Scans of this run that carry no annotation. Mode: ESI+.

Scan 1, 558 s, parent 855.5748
peak_mz: 155.1091,203.0982,227.9575,240.2386,243.0901,290.1942,329.0238,361.2293,381.2563,391.2692,447.2368,483.0924,491.1584,493.3875,495.3040,497.2218,497.3022,498.3014,549.2665,564.1463,599.3383,613.3047,613.4330,666.7647,753.4585,755.4780,789.5067,815.5298,851.4458,851.4999,851.5490,852.4435,852.5644,853.4820,853.5670,855.5765
I: 6,7,6,7,6,6,7,6,8,6,7,6,7,8,6,6,15,11,6,6,8,7,7,7,10,8,6,6,10,10,14,10,17,8,19,100

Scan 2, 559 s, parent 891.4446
peak_mz: 173.0847,186.1012,199.0615,243.0903,270.9868,279.2148,323.0474,329.0282,375.1743,393.1529,499.2072,529.3873,534.2710,546.2731,549.2298,583.2517,583.5668,584.2516,585.2520,635.2170,650.5142,703.9014,736.4020,805.5038,807.5152,808.5131,819.4897,832.6352,833.5482,885.4222,886.5502,887.5442,888.4761,888.5486,889.5688,891.4497
I: 2,1,1,1,5,1,2,2,2,1,1,1,2,2,1,18,1,5,4,11,1,1,2,2,3,1,1,2,1,2,1,2,2,1,3,100

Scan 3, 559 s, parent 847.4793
peak_mz: 105.0719,187.1121,192.0096,195.1428,223.1314,239.2372,257.2492,270.9986,273.1889,291.1961,292.1966,294.9347,313.2725,314.2781,365.2310,366.2406,387.2660,508.4194,539.2832,585.4602,586.4683,591.2386,603.4578,603.5350,604.4605,605.4669,621.4673,622.4569,779.4874,809.5591,811.4545,812.4676,829.4695,830.4786,831.4741,844.4677
I: 10,8,7,12,10,13,12,7,14,100,20,8,96,32,54,15,7,8,20,8,9,10,85,8,46,28,15,8,15,12,10,9,14,10,7,8

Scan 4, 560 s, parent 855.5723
peak_mz: 111.0775,158.9685,226.9505,268.0549,279.1683,312.2967,313.2697,341.2654,359.2812,365.1082,366.2253,367.2515,377.2542,421.1241,443.2827,447.9191,475.3192,483.3422,494.4403,494.5581,497.3045,498.3109,499.3184,514.8951,547.2314,555.2186,595.3036,599.3472,693.5139,733.4196,789.5109,790.5164,851.5474,852.5552,853.5609,855.5779
I: 5,6,6,6,7,5,8,6,5,6,5,5,5,6,5,5,6,6,5,7,13,7,7,5,5,6,5,5,5,5,12,7,10,18,5,100

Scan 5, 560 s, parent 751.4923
peak_mz: 91.0575,135.0014,157.1052,178.1340,183.1197,185.1444,221.1281,237.2264,243.1741,259.2064,269.1726,275.1951,277.2271,289.1787,311.2532,313.2724,314.2770,331.2390,333.2185,344.2303,368.2511,493.2881,495.2527,496.2690,497.3132,498.3224,507.4176,508.4076,535.4467,573.4083,587.4641,588.4673,700.5221,722.8922,749.5178,751.4982
I: 8,8,9,9,9,9,8,10,8,11,12,9,9,8,22,11,12,8,9,9,11,11,16,13,36,12,8,13,8,9,30,34,11,9,13,100

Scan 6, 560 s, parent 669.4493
peak_mz: 109.1090,135.1147,149.1342,153.0989,197.1378,204.1573,239.2342,243.1399,255.1694,256.1651,257.1500,269.1721,270.1772,270.2001,272.1592,275.1673,313.2702,314.2816,331.2805,339.1842,362.9294,381.2797,385.2406,413.2183,493.3899,494.3852,507.4006,508.4012,603.4277,630.6307,651.4454,652.4451,654.4525,666.4880,667.4359,669.4466
I: 9,18,8,8,9,8,15,9,12,9,8,17,9,8,7,8,100,16,8,8,8,9,8,30,12,13,55,29,8,8,29,8,8,8,11,13

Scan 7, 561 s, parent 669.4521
peak_mz: 95.1034,105.0332,125.0777,127.0402,147.1394,149.1339,165.1222,195.1380,226.9495,244.8460,255.1585,267.1413,269.1740,270.1771,276.1681,293.1767,308.2353,311.2585,311.3078,313.2731,314.2776,339.1782,377.2015,384.2979,413.2135,413.2733,457.3236,493.3889,507.4037,508.4042,531.4000,620.4205,651.4480,652.4497,653.4685,669.4575
I: 9,10,7,7,7,8,7,8,7,8,25,7,16,12,7,11,8,11,8,100,29,10,9,8,30,10,8,31,89,36,9,8,29,15,8,21

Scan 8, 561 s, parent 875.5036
peak_mz: 226.9615,259.0801,281.1029,283.2048,299.0659,313.2709,317.2054,318.1920,333.2035,353.2581,354.2534,355.1830,480.3158,497.3170,537.2985,538.3033,551.2720,552.2888,554.3376,629.4844,645.4579,723.4913,805.5083,807.5192,808.5251,809.5251,827.4794,829.5030,830.5110,831.5141,838.4778,871.4728,872.4861,873.5013,873.5154,875.4906
I: 9,8,7,7,13,8,10,8,11,10,8,15,8,17,11,14,12,9,8,9,12,7,13,100,76,22,10,67,22,8,7,31,9,8,7,10

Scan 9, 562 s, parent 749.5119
peak_mz: 119.0842,127.0434,131.0867,133.1019,135.1184,147.1177,185.0443,195.1792,219.2112,239.2316,241.1935,257.1989,259.2034,266.2252,311.2584,312.2646,313.2756,314.2823,333.2467,447.2668,491.2203,495.2610,497.3072,569.4461,586.4389,587.4683,588.4688,589.4848,591.4996,651.4482,656.5002,695.4739,729.4816,747.3884,747.4656,749.5188
I: 10,10,11,12,19,13,13,10,10,11,14,11,37,10,32,16,30,17,16,10,12,29,27,11,11,100,44,11,11,12,10,11,10,10,42,50

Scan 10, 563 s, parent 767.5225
peak_mz: 135.0777,137.1341,155.0835,173.0445,195.1348,211.1435,269.1711,275.1990,276.2051,311.2561,313.2726,314.2738,339.1758,349.2364,413.2151,414.2288,467.3715,468.3700,493.2688,506.3984,507.4016,508.4058,547.4253,577.4792,587.4692,588.4681,589.4778,605.4698,629.4723,651.4454,669.4551,731.5133,749.5244,750.5204,763.4883,765.5137
I: 6,5,5,8,5,7,6,14,6,17,100,25,11,11,16,8,10,6,5,6,69,25,6,6,24,5,5,15,5,19,10,7,5,7,6,8

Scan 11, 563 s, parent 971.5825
peak_mz: 156.0398,183.1170,235.1718,252.1373,257.1436,260.0902,264.9219,313.2640,347.0948,362.9400,363.0974,439.2458,441.3122,495.5868,521.3799,525.2939,534.2137,535.1626,549.1770,549.2112,557.3314,658.6940,659.3613,660.3611,713.5247,731.3906,732.3743,786.4114,787.1927,787.4411,883.5024,884.5004,885.4927,954.6047,967.6348,971.5867
I: 9,10,9,10,9,9,9,9,11,10,12,10,11,8,10,8,11,10,9,10,9,9,13,9,11,18,8,9,10,16,25,21,12,11,12,100

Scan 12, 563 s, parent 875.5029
peak_mz: 226.9498,259.0741,299.0712,313.2724,353.2545,353.2806,355.1871,387.2817,403.2164,455.2697,480.2767,495.2941,497.3048,497.8304,536.3817,543.2809,548.3986,551.2823,552.2941,611.4625,629.4724,630.4687,647.4863,648.4841,791.4366,805.4974,807.5193,808.5266,809.5211,810.5201,827.4821,829.5077,830.4991,856.4839,871.4645,873.5129
I: 7,7,14,9,7,10,14,7,7,8,7,8,12,7,7,8,9,9,12,10,13,7,10,7,8,12,100,31,21,10,8,30,16,7,10,18

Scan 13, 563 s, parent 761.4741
peak_mz: 95.0821,96.0935,137.1318,143.0798,153.1334,211.2216,220.1761,267.1674,275.2169,285.2408,291.2325,306.1293,311.2560,315.1944,316.2004,316.2362,323.1512,349.2355,361.2071,383.2908,413.2111,434.2069,461.3402,469.2780,470.2770,475.3264,533.1567,533.2717,534.2744,545.4248,578.4406,600.4357,747.5030,749.5130,759.3446,761.4782
I: 2,3,2,2,3,2,2,2,3,3,2,2,4,12,3,2,2,3,2,2,3,2,3,30,6,2,2,12,3,3,2,2,3,3,2,100

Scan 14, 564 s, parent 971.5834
peak_mz: 143.0895,155.0748,185.0391,240.1652,257.1568,267.9781,309.1516,310.1808,319.0976,362.7898,363.0998,363.1423,364.1021,397.0724,463.1348,496.0172,519.2252,523.6090,533.2631,547.2343,557.4820,619.2676,661.3204,669.4095,729.4203,731.3822,732.3857,773.5612,785.4588,841.4833,883.4990,884.5000,885.5004,891.4781,953.5939,971.5882
I: 10,12,17,10,10,12,10,11,13,15,24,13,11,11,28,10,10,14,11,23,20,15,12,10,11,21,12,12,11,13,41,18,19,17,19,100

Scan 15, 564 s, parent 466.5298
peak_mz: 50.9129,111.9748,128.9568,134.0141,155.1442,164.0658,170.1140,213.0358,242.2785,243.2831,309.7780,357.2334,359.2479,420.7370,421.2962,428.3161,447.3179,450.8086,463.2529,463.3065,463.7755,464.2383,464.3069,466.5344
I: 7,5,5,7,6,6,6,6,6,6,6,7,5,5,6,6,9,6,5,6,21,5,6,100

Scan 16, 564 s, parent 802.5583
peak_mz: 185.0419,243.0835,301.0871,311.2554,313.2711,315.1068,333.2018,334.2351,371.1671,373.1082,442.2997,445.3383,455.3142,463.2340,493.3845,495.2921,496.2970,497.3089,498.3151,507.4037,519.2965,551.2822,567.3223,588.4807,591.3162,605.4774,677.4205,679.3982,681.4059,695.4232,709.4440,719.4338,720.4330,759.4622,760.4751,788.4918
I: 6,9,7,9,31,7,18,7,9,10,6,6,6,6,8,15,12,100,10,25,6,17,7,9,16,6,19,20,7,8,10,11,13,32,9,7

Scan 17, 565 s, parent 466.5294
peak_mz: 127.1514,163.1905,172.1050,173.0930,225.1047,242.2818,254.1415,266.1707,275.1845,301.0829,305.2222,327.0619,327.1555,362.9341,368.3322,385.1830,433.1225,443.2629,463.2662,463.3220,463.7786,464.2965,464.4702,466.5341
I: 4,5,5,3,4,4,5,3,4,3,3,3,5,3,4,3,3,4,9,11,8,7,3,100

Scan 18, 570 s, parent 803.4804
peak_mz: 86.0448,111.1177,133.1016,136.1230,147.1158,157.0858,173.1245,203.0792,213.1145,224.1418,239.2324,243.0901,275.1979,313.2738,314.2764,362.9382,441.3052,451.3375,497.3063,498.3171,505.3798,509.4082,547.2674,551.2786,573.2959,579.3375,587.4763,676.3761,698.4565,719.4379,788.4850,800.5400,800.9581,801.4992,801.5488,803.4894
I: 21,20,17,18,20,19,20,17,17,18,17,22,17,55,26,29,28,18,84,21,19,18,20,34,17,20,25,23,17,23,17,19,17,17,33,100

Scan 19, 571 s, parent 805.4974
peak_mz: 149.1010,159.0667,185.0447,199.1546,223.1331,229.1583,239.2394,259.2093,294.0000,313.2735,314.2757,315.2874,330.9085,331.1841,333.2026,352.9712,397.1483,457.1801,496.1949,497.3067,498.3089,523.5912,527.2795,549.2650,561.4465,562.4792,643.4542,647.2218,675.3738,676.3775,677.3498,677.3830,801.5529,802.5469,803.4895,805.5041
I: 2,1,2,1,1,1,1,2,2,5,1,1,1,2,3,2,2,1,1,16,4,1,1,6,2,2,2,2,12,5,1,1,3,3,8,100

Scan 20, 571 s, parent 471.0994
peak_mz: 116.0506,126.1260,128.1426,129.1626,157.1779,172.1177,172.1415,173.1231,174.1149,203.1329,204.1095,214.1175,224.2370,268.0257,270.0242,270.1092,286.0409,288.0287,314.9929,327.3390,349.1727,352.7917,400.2188,440.3316,449.2559,451.4217,452.3564,467.4161,467.5581,468.3048,468.5452,468.6557,469.2886,469.3892,469.5370,471.1048
I: 16,5,4,3,5,20,4,4,4,5,3,4,3,7,4,4,4,6,5,4,5,4,4,3,4,3,4,4,5,6,4,3,17,4,5,100

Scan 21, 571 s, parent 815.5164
peak_mz: 107.0864,131.0893,159.1128,175.1590,199.1546,203.0791,203.1046,231.2108,243.0816,247.1244,259.2074,260.2096,263.2414,276.1953,285.2448,313.2736,315.2224,346.1384,351.2502,389.3055,395.1841,407.2863,457.2780,466.5219,497.2591,497.4365,505.3839,521.3085,535.2832,536.2770,589.4751,590.4803,684.4102,686.3737,813.5326,815.5226
I: 7,8,8,8,10,8,7,9,8,8,13,8,19,8,11,29,9,10,10,8,8,8,9,8,9,8,17,38,19,9,11,13,8,9,18,100

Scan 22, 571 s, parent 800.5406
peak_mz: 185.0474,190.9969,224.1446,233.1600,257.2591,269.0655,273.1838,285.2582,286.2604,291.1952,293.0490,313.2742,314.2815,331.1854,335.2632,365.2262,380.2907,385.2419,397.1436,461.3284,497.3076,498.3170,504.8160,505.3896,519.2932,549.2655,574.3263,603.4577,624.5175,625.3979,625.5138,675.3700,676.3670,687.6513,789.9599,800.5479
I: 5,4,5,5,5,5,6,4,5,20,5,21,10,6,5,12,5,4,6,5,35,7,5,5,6,11,9,11,40,5,8,18,9,5,5,100

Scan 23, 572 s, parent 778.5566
peak_mz: 97.0311,123.1233,137.0972,147.0795,206.1611,264.2682,265.2544,282.2791,283.2828,290.2630,300.2917,301.3025,313.2747,318.2952,340.2874,363.2093,367.2119,429.2045,505.3917,548.5046,566.5085,584.5216,585.5272,601.4525,602.5327,603.4579,603.5376,604.5322,615.4870,621.4848,667.4556,679.3920,693.4373,757.5295,760.5453,778.5646
I: 12,13,20,13,11,22,17,54,31,14,40,12,34,12,12,12,17,12,15,16,34,44,19,14,88,18,48,24,22,12,16,15,12,13,12,100

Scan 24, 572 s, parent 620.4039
peak_mz: 153.0968,171.0793,173.0825,189.0717,193.1226,273.1882,279.2355,291.1919,312.9905,313.2746,320.6854,335.2765,340.3627,341.3397,366.2288,377.2242,389.3015,408.7773,462.7953,473.8079,479.8158,481.2724,522.2856,535.2593,567.3281,587.9113,595.7518,600.3123,603.4572,610.4330,614.3371,617.4179,617.5733,617.9296,618.4300,620.4086
I: 9,9,14,10,9,9,10,11,10,24,10,9,9,9,9,11,11,14,11,9,10,9,9,9,10,9,13,11,15,11,11,9,10,15,35,100

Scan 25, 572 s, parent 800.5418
peak_mz: 191.0656,195.1517,239.2332,243.0807,259.0907,291.1946,301.0966,313.2720,315.1094,331.1853,340.2845,365.2337,397.1402,429.1856,497.3068,498.3132,549.2618,550.2553,557.5005,574.3096,603.4592,604.4717,621.4612,624.5145,625.5195,626.5135,643.4438,667.5261,675.3668,676.3749,707.4810,765.5759,780.3215,797.4971,797.5659,800.5469
I: 3,3,3,3,3,10,4,29,3,7,4,5,6,3,50,7,12,3,4,4,19,4,4,38,13,4,3,4,16,4,3,3,3,4,4,100

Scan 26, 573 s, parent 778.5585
peak_mz: 211.1267,212.1454,239.2337,247.2432,250.2240,252.2669,264.2674,265.2514,266.2539,270.2841,273.1849,282.2792,283.2801,291.1984,300.2893,313.2717,318.2988,319.3046,326.2722,340.2826,518.4951,523.3965,536.4999,548.4987,549.5090,566.5136,567.5147,568.5147,584.5311,585.5212,602.5339,603.5370,604.5415,613.4774,667.4422,778.5608
I: 11,6,9,6,8,15,11,6,10,7,10,29,15,14,15,15,8,5,7,7,8,15,7,10,9,19,6,6,19,8,100,37,9,7,8,57

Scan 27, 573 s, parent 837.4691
peak_mz: 128.9659,137.1414,209.0419,213.0388,220.9512,226.9496,227.0760,250.1547,252.9503,254.0051,259.1772,300.1987,313.2737,333.2141,353.2572,366.1514,373.2419,401.2303,417.3409,431.1632,498.3110,523.3158,524.3395,527.2942,570.4457,599.3602,611.4622,612.4684,613.4631,729.8967,817.5452,833.5237,834.5433,835.4393,835.5531,837.4775
I: 9,8,8,7,9,12,9,8,7,7,11,7,17,8,16,7,12,7,7,17,7,10,11,7,7,8,57,31,10,8,8,18,11,7,25,100

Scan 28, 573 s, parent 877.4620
peak_mz: 116.0533,172.1156,268.0287,286.0368,288.0335,471.1048,472.1076,473.1028,474.1018,475.1013,583.2484,805.5095,877.4682
I: 2,11,2,3,2,100,20,48,10,3,6,3,19

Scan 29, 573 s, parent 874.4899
peak_mz: 116.0553,172.1159,230.9854,286.0394,313.2696,353.2629,373.2298,389.2348,405.2270,471.1042,472.1061,473.1048,548.3907,583.2498,584.2472,611.4619,612.4598,621.2316,627.4603,628.4576,629.4660,643.4541,644.4342,645.4681,646.4659,805.5014,806.5133,807.5096,837.4744,838.4760,853.4715,853.5366,855.4917,870.4567,871.4746,872.4769
I: 3,14,3,3,5,3,3,3,3,100,14,4,4,5,6,12,3,4,6,3,5,3,3,4,3,8,5,3,8,5,6,3,5,3,6,7

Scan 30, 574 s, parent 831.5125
peak_mz: 275.2004,313.2735,314.2749,371.1598,443.1979,465.2040,466.5301,505.2398,521.3131,522.3135,539.2902,570.4894,575.2547,587.4671,588.4825,590.4759,593.3310,605.4803,611.4620,703.4017,704.4189,705.4165,706.4144,707.4222,745.4485,746.4595,747.4539,748.4554,785.4800,786.4830,813.4990,814.5001,815.5011,816.5087,829.4905,831.5210
I: 9,13,3,3,4,5,4,3,6,4,4,4,3,11,4,3,3,5,4,8,7,12,7,6,13,7,4,3,13,11,6,3,6,4,4,100

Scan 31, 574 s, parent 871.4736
peak_mz: 232.9873,259.0816,313.2690,341.0561,353.2726,373.2351,374.2308,388.2260,407.2303,507.3752,577.2398,583.2498,588.4188,611.4652,612.4669,621.2399,625.4401,626.4431,627.4605,628.4634,629.4722,643.4554,644.4597,645.4637,755.4000,795.4279,797.4549,805.5107,835.4774,837.4755,838.4698,839.4858,853.4753,854.4687,869.4674,871.4818
I: 14,13,15,11,23,25,13,13,13,22,12,23,11,81,16,11,18,13,61,28,16,43,17,24,13,12,12,66,15,100,41,21,49,29,63,46

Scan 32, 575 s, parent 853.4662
peak_mz: 226.9523,230.9935,242.9300,249.0094,313.2742,315.1925,316.2297,321.2705,341.3049,350.0251,353.2651,373.2346,389.2314,416.8540,441.3139,465.2602,544.3521,571.4675,579.2823,609.4496,611.4595,612.3082,612.4645,613.4730,627.4597,628.4722,629.4659,771.9427,835.4971,837.4795,838.4777,839.4785,850.5508,851.5194,851.5665,853.4786
I: 10,10,11,11,16,19,11,10,11,10,18,21,11,11,13,14,13,14,13,15,100,11,31,15,12,21,12,10,14,67,47,13,14,12,20,22

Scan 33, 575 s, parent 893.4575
peak_mz: 270.9861,286.9752,313.2809,401.0479,459.0495,471.1269,473.0791,499.1182,539.3043,539.3345,572.5294,573.5222,583.2514,584.2587,620.2195,627.4655,655.2719,656.2755,657.2709,669.2908,755.3528,756.3550,765.3868,766.3853,783.4004,807.3990,808.4025,822.5348,871.3977,873.4089,875.4516,876.4633,890.5211,891.4432,891.6170,893.4673
I: 13,6,6,5,4,4,5,4,6,5,5,6,37,9,4,5,11,10,5,4,7,6,7,11,4,6,4,4,4,4,14,15,5,22,4,100

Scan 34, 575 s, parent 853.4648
peak_mz: 131.0917,183.1472,293.2172,313.2730,314.2750,315.1926,335.2658,353.2619,355.2227,365.2538,367.2429,373.2325,374.2377,409.1598,425.3390,481.3033,497.3260,597.2391,605.4711,607.4824,609.4534,611.4611,611.5240,611.6088,612.4678,627.4628,652.4103,835.4547,837.4749,838.4809,838.5698,839.4867,849.4305,851.4722,851.5185,853.4644
I: 11,11,10,22,13,22,10,16,13,11,10,26,16,10,11,15,11,12,15,14,14,100,13,15,25,35,13,11,85,55,11,26,11,13,23,42

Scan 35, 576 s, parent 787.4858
peak_mz: 98.1071,109.0678,137.1299,159.0794,172.1234,183.1364,185.0402,190.9998,193.1311,201.0826,202.1702,226.9593,227.1332,231.2201,255.0654,257.2369,272.2553,287.3320,310.2199,315.1873,333.2289,353.2630,365.2462,449.2942,533.2786,543.3006,547.4261,605.4546,695.3970,696.4250,756.5700,766.5185,783.5146,784.4937,785.5168,787.4949
I: 11,8,9,9,8,10,8,8,10,8,9,10,9,9,9,12,10,9,8,9,9,8,9,8,11,11,9,11,9,10,10,12,27,10,17,100

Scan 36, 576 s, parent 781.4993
peak_mz: 185.0435,243.0844,252.2692,264.2661,265.2597,282.2772,285.2451,300.2931,301.0905,371.1666,373.1108,465.2110,469.2765,470.2769,541.3007,542.3052,555.3130,566.5051,584.5230,585.5281,597.3586,602.5338,603.5376,604.5417,612.3826,653.4140,693.4153,694.4239,695.4205,763.5021,764.4927,765.5047,778.5682,779.4982,779.5662,781.5048
I: 4,5,4,6,4,16,5,4,5,4,4,3,9,4,8,4,5,3,15,7,4,45,26,5,3,3,24,15,4,10,4,4,16,3,10,100

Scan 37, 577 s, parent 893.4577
peak_mz: 242.9863,270.9856,271.9890,286.9805,316.2296,329.0241,343.1015,387.0362,401.0494,457.1053,459.0533,471.1258,499.1216,544.1414,572.5257,583.2502,584.2495,625.2645,637.2219,655.2756,669.2969,683.3123,697.3232,711.3315,725.3445,726.3549,765.3773,766.3788,795.3933,806.4113,848.4260,875.4523,876.4582,890.5233,891.4476,893.4652
I: 5,27,6,13,6,8,7,18,11,14,9,6,8,6,6,45,11,8,7,31,7,6,10,9,8,6,12,9,6,8,6,24,13,6,10,100

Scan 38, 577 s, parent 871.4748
peak_mz: 249.0119,313.2740,315.1938,316.1973,341.0417,353.2653,371.2103,373.2332,389.2337,455.3242,561.3068,579.2777,583.2556,611.4625,612.4673,621.2340,627.4627,628.4586,629.4608,645.4634,646.5079,654.4612,755.3950,795.4313,806.5144,835.4644,836.5510,837.4755,838.4859,839.4825,853.4696,854.4713,855.4781,869.4575,869.5950,871.4726
I: 10,23,20,10,10,21,13,40,10,10,11,15,34,93,43,28,38,31,12,21,11,10,11,17,12,15,12,100,54,35,54,28,19,13,11,39

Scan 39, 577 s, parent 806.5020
peak_mz: 109.0988,133.1036,161.1332,168.0755,239.2398,243.0803,257.2461,297.2733,299.2627,313.2712,314.2939,331.1960,332.2018,369.1685,399.3115,470.2933,475.1899,482.2502,497.3130,498.3078,499.3081,521.2626,549.2617,569.3298,572.5140,627.5385,649.5000,677.3737,739.1700,787.5133,802.5612,803.5139,803.5678,804.4841,804.6804,806.5102
I: 4,4,4,4,4,6,4,4,4,5,4,6,4,4,4,4,4,4,33,7,8,4,5,4,4,7,4,5,4,4,8,4,10,4,4,100

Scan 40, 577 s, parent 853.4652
peak_mz: 93.0715,173.0536,226.9561,270.1122,313.2737,314.2742,315.1942,333.2490,339.2219,353.2641,371.2547,373.2380,451.3199,483.0850,483.2643,539.2827,541.3022,604.3821,609.4464,611.4623,612.4675,613.4767,627.4565,629.4625,653.4954,731.4365,803.4869,804.4740,837.4805,838.4777,839.4802,849.5125,850.5258,851.4875,851.5469,853.4691
I: 11,11,13,11,41,12,17,19,11,22,11,30,11,11,11,11,16,11,21,94,46,17,48,14,16,16,24,13,100,63,17,15,15,13,32,38

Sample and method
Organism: Cyanobacteria
Mass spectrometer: maXis
Preparation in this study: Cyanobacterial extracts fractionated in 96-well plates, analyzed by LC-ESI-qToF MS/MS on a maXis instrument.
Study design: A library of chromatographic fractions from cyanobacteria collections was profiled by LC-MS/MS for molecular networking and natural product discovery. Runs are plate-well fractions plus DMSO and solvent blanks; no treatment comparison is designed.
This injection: method: LC-ESI-qToF MS/MS, maXis
Dataset: Cyanobacteria
Accession: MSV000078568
